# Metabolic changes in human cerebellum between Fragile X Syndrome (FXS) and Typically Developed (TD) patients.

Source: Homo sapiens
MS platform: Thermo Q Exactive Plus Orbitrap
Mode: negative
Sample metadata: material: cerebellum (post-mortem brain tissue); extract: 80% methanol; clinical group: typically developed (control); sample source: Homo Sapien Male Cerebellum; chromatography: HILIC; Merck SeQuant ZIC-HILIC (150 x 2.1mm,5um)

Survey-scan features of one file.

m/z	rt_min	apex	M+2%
138.066	6.19	5.8e4	-
95.024	6.19	5.6e4	-
111.055	6.19	5.4e4	-
110.035	6.19	5.0e4	-
173.046	6.19	4.8e4	-
125.035	6.19	4.5e4	-
166.061	6.19	3.1e4	-
151.050	6.19	2.4e4	-
118.040	6.22	6.7e4	-
206.046	6.22	5.4e4	-
158.045	6.22	5.1e4	-
202.940	6.22	3.8e4	-
116.931	6.22	3.7e4	-
116.923	6.22	3.4e4	-
204.913	6.22	3.1e4	-
111.044	6.22	2.7e4	-
200.895	6.22	2.7e4	-
289.014	6.22	2.5e4	-
91.021	6.24	2.3e5	-
189.087	6.24	1.7e5	-
262.987	6.24	7.7e4	-
131.035	6.24	7.1e4	-
103.014	6.24	3.9e4	-
145.061	6.24	3.7e4	-
149.010	6.24	3.6e4	-
159.102	6.24	3.4e4	-
122.966	6.24	2.5e4	-
137.891	6.24	2.5e4	-
164.115	6.27	3.9e4	-
306.058	6.27	3.8e4	-
360.999	6.27	3.4e4	-
116.923	6.27	3.3e4	-
118.926	6.29	1.5e5	-
113.034	6.29	4.3e4	-
342.988	6.29	3.3e4	-
114.933	6.31	2.3e5	-
157.025	6.31	6.7e4	-
124.051	6.31	3.8e4	-
150.041	6.31	2.5e4	-
185.093	6.34	2.2e5	-
165.076	6.34	1.2e5	-
108.019	6.34	8.1e4	-
259.130	6.34	6.0e4	-
171.040	6.34	4.4e4	-
113.060	6.34	3.7e4	-
116.932	6.34	3.5e4	-
397.042	6.34	2.8e4	-
94.029	6.34	2.7e4	-
127.039	6.34	2.6e4	-
151.018	6.36	8.0e4	-
293.115	6.36	5.1e4	-
224.956	6.36	4.5e4	-
233.078	6.36	4.1e4	-
244.130	6.36	3.4e4	-
235.008	6.36	3.0e4	-
226.952	6.36	2.9e4	-
116.930	6.39	7.3e4	-
151.016	6.39	4.0e4	-
151.039	6.39	3.6e4	-
151.085	6.39	3.4e4	-
72.008	6.39	3.0e4	-
151.043	6.39	2.5e4	-
341.016	6.41	8.6e4	12
477.218	6.41	7.1e4	-
347.024	6.41	4.9e4	-
224.946	6.41	4.3e4	-
116.923	6.41	3.5e4	-
306.918	6.41	3.1e4	-
340.070	6.41	2.8e4	-
122.032	6.41	2.8e4	-
449.187	6.41	2.7e4	-
362.998	6.41	2.5e4	-
91.021	6.44	2.1e5	-
303.060	6.44	1.8e5	-
108.019	6.44	1.6e5	-
236.004	6.44	1.4e5	-
248.957	6.44	1.4e5	-
290.944	6.44	9.6e4	-
362.114	6.44	7.7e4	5
188.981	6.44	7.7e4	-
476.059	6.44	3.6e4	49
82.953	6.44	2.7e4	-
252.950	6.44	8.5e4	-
286.026	6.44	6.3e4	-
491.234	6.44	5.2e4	-
324.025	6.44	3.4e4	-
191.019	6.46	1.2e5	-
136.051	6.46	1.1e5	-
131.035	6.46	1.1e5	-
268.962	6.46	8.2e4	-
233.992	6.46	7.4e4	57
213.000	6.46	7.1e4	-
463.203	6.46	5.5e4	-
228.974	6.46	4.5e4	-
107.024	6.46	4.2e4	-
177.077	6.46	3.8e4	-
97.039	6.46	3.8e4	-
476.183	6.46	3.5e4	-
344.067	6.46	3.5e4	-
296.074	6.46	2.9e4	-
215.997	6.48	1.4e5	-
368.031	6.48	8.3e4	-
236.060	6.48	7.5e4	-
172.006	6.48	7.0e4	-
110.024	6.48	2.9e4	-
135.944	6.48	2.9e4	-
441.104	6.48	2.8e4	51
110.975	6.48	2.6e4	-
237.871	6.51	1.2e5	-
190.001	6.51	1.0e5	-
173.056	6.51	8.3e4	-
289.071	6.51	6.0e4	38
305.029	6.51	3.9e4	-
190.999	6.51	2.9e4	-
215.025	6.51	2.6e4	-
249.055	6.51	2.9e4	-
286.189	6.53	6.1e4	-
93.044	6.53	4.0e4	-
191.997	6.53	3.5e4	-
116.931	6.53	3.4e4	-
143.034	6.53	2.7e4	-
234.872	6.56	1.1e5	-
252.921	6.56	5.1e4	-
215.103	6.58	1.1e5	-
242.873	6.58	6.8e4	-
96.976	6.58	3.4e4	-
136.996	6.58	2.6e4	-
90.932	6.61	1.9e5	-
174.977	6.61	2.5e4	-
133.065	6.61	2.5e4	-
282.085	6.63	9.7e4	-
143.915	6.65	1.4e5	-
131.035	6.65	9.6e4	-
91.029	6.65	8.8e4	-
225.099	6.65	4.5e4	-
784.152	6.65	3.1e4	-
225.089	6.65	3.0e4	-
162.960	6.65	2.4e4	-
258.182	6.66	1.5e5	-
138.909	6.68	4.3e4	-
111.008	6.68	3.3e4	-
156.920	6.68	2.9e4	-
116.932	6.68	2.8e4	-
109.076	6.70	3.1e4	-
204.913	6.70	2.8e4	-
285.039	6.73	5.6e4	-
95.984	6.73	3.6e4	-
157.051	6.75	1.4e5	-
148.051	6.75	1.4e5	-
131.035	6.75	1.4e5	-
130.040	6.75	1.3e5	-
91.029	6.75	1.2e5	-
134.035	6.75	1.2e5	-
159.066	6.75	1.1e5	-
163.062	6.75	1.1e5	-
186.078	6.75	1.1e5	-
150.066	6.75	1.1e5	-
120.056	6.75	1.1e5	-
122.035	6.75	1.0e5	-
136.051	6.75	9.7e4	-
107.043	6.75	9.7e4	-
105.045	6.75	9.4e4	-
121.051	6.75	9.2e4	-
92.024	6.75	9.0e4	-
162.066	6.75	7.6e4	-
124.050	6.75	7.1e4	-
175.062	6.75	6.9e4	-
189.077	6.75	6.9e4	-
82.029	6.75	6.8e4	-
201.077	6.75	5.3e4	-
187.061	6.75	4.9e4	-
173.046	6.75	4.2e4	-
231.976	6.75	4.1e4	-
228.089	6.75	3.8e4	-
225.089	6.75	3.4e4	-
237.089	6.75	2.9e4	-
239.105	6.75	2.9e4	-
111.055	6.75	2.8e4	-
187.986	6.75	2.6e4	-
130.086	6.77	2.1e5	-
279.099	6.77	8.0e4	-
100.932	6.80	2.2e5	-
115.920	6.80	1.3e5	-
244.987	6.80	8.7e4	-
201.906	6.80	4.8e4	-
287.035	6.80	4.5e4	-
213.981	6.80	4.3e4	-
246.118	6.80	3.5e4	-
91.021	6.82	2.3e5	-
160.892	6.82	1.0e5	-
227.103	6.82	9.0e4	-
351.050	6.82	5.8e4	-
255.110	6.82	5.3e4	-
219.992	6.82	5.3e4	-
118.932	6.82	4.6e4	-
173.008	6.82	3.0e4	-
269.024	6.82	2.8e4	-
219.098	6.85	1.5e5	-
214.056	6.85	7.5e4	-
328.017	6.85	5.7e4	-
